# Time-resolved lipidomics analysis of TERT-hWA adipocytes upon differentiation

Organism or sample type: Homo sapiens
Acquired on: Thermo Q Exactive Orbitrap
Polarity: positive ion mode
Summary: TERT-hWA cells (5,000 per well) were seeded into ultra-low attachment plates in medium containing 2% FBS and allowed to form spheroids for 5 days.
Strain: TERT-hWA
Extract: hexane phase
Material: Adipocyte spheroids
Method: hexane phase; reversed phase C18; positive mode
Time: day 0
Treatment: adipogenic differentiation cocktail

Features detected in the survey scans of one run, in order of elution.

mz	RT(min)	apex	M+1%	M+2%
827.840	32.62	1.0e5	-	-
270.978	32.62	9.7e4	-	-
556.944	32.62	9.0e4	-	-
481.873	32.62	8.7e4	-	-
271.190	32.62	8.1e4	-	-
881.325	32.62	8.0e4	-	-
949.313	32.62	7.9e4	-	-
861.836	32.62	7.8e4	-	-
1100.759	32.62	7.5e4	-	-
269.075	32.62	7.1e4	-	-
429.319	32.62	7.0e4	-	-
589.853	32.62	6.3e4	-	-
624.931	32.62	5.9e4	-	-
773.829	32.67	2.1e5	-	-
844.795	32.67	2.0e5	-	-
912.782	32.67	2.0e5	-	-
786.826	32.67	1.9e5	-	-
739.835	32.67	1.8e5	-	-
807.823	32.67	1.8e5	-	-
880.820	32.67	1.7e5	-	-
977.791	32.67	1.7e5	-	-
982.803	32.67	1.6e5	-	-
914.815	32.67	1.6e5	56	-
948.808	32.67	1.5e5	-	-
705.842	32.67	1.5e5	-	-
875.810	32.67	1.5e5	-	-
990.789	32.67	1.4e5	-	-
841.816	32.67	1.4e5	-	-
264.929	32.67	1.4e5	-	-
1016.795	32.67	1.2e5	-	-
1011.785	32.67	1.1e5	-	-
358.251	32.67	1.1e5	-	-
1113.764	32.67	9.7e4	-	-
671.848	32.67	9.6e4	-	-
1058.776	32.67	9.5e4	-	-
468.891	32.67	8.8e4	-	-
1045.777	32.67	8.1e4	-	-
1152.771	32.67	8.0e4	-	-
536.879	32.67	7.8e4	-	-
399.178	32.67	7.0e4	-	-
808.325	32.67	6.5e4	-	-
332.916	32.67	6.4e4	-	-
1126.764	32.67	5.5e4	-	-
922.801	32.71	1.4e5	-	-
909.803	32.71	1.3e5	-	-
943.797	32.71	1.1e5	-	-
315.085	32.71	6.8e4	-	-
815.811	32.71	5.6e4	-	-
287.090	32.71	4.6e4	-	-
951.786	32.71	4.2e4	-	-
271.033	32.76	2.0e5	-	-
849.805	32.76	4.2e4	74	-
314.098	32.80	4.3e4	-	-
986.773	32.80	2.6e4	-	-
714.822	32.85	4.4e4	-	-
782.810	32.85	4.1e4	-	-
918.785	32.85	2.5e4	-	-
784.802	32.85	2.1e4	-	-
383.332	32.85	1.6e4	-	-
613.885	32.85	1.5e4	-	-
442.871	32.89	9.8e4	-	-
306.895	32.89	9.3e4	-	-
374.883	32.89	7.8e4	-	-
510.858	32.89	7.6e4	-	-
578.846	32.89	5.8e4	-	-
646.833	32.89	5.2e4	-	-
444.866	32.89	3.7e4	-	-
520.833	32.89	3.1e4	-	-
512.854	32.89	3.1e4	-	-
580.841	32.89	2.5e4	-	-
792.783	32.89	2.0e4	-	-
545.897	32.89	2.0e4	-	-
860.768	32.89	1.9e4	-	-
272.945	32.94	1.1e5	14	-
452.845	32.94	3.9e4	-	-
308.891	32.94	3.5e4	-	-
588.821	32.94	3.0e4	-	-
850.752	32.94	2.8e4	-	-
696.848	32.94	2.8e4	-	-
376.878	32.94	2.6e4	-	-
266.102	32.94	2.6e4	-	-
584.803	32.94	2.5e4	-	-
822.801	32.94	2.5e4	-	-
656.808	32.94	2.4e4	-	-
652.790	32.94	2.3e4	-	-
630.807	32.94	2.2e4	-	-
764.835	32.94	2.0e4	-	-
303.898	32.94	2.0e4	-	-
890.788	32.94	1.8e4	-	-
437.875	32.94	1.7e4	-	-
834.767	32.94	1.7e4	-	-
788.765	32.94	1.7e4	-	-
766.780	32.94	1.6e4	-	-
720.778	32.94	1.6e4	-	-
507.861	32.94	1.6e4	-	-
832.821	32.94	1.6e4	-	-
575.849	32.94	1.6e4	-	-
986.725	32.94	1.5e4	-	-
466.879	32.94	1.3e4	-	-
714.779	32.98	3.6e4	-	-
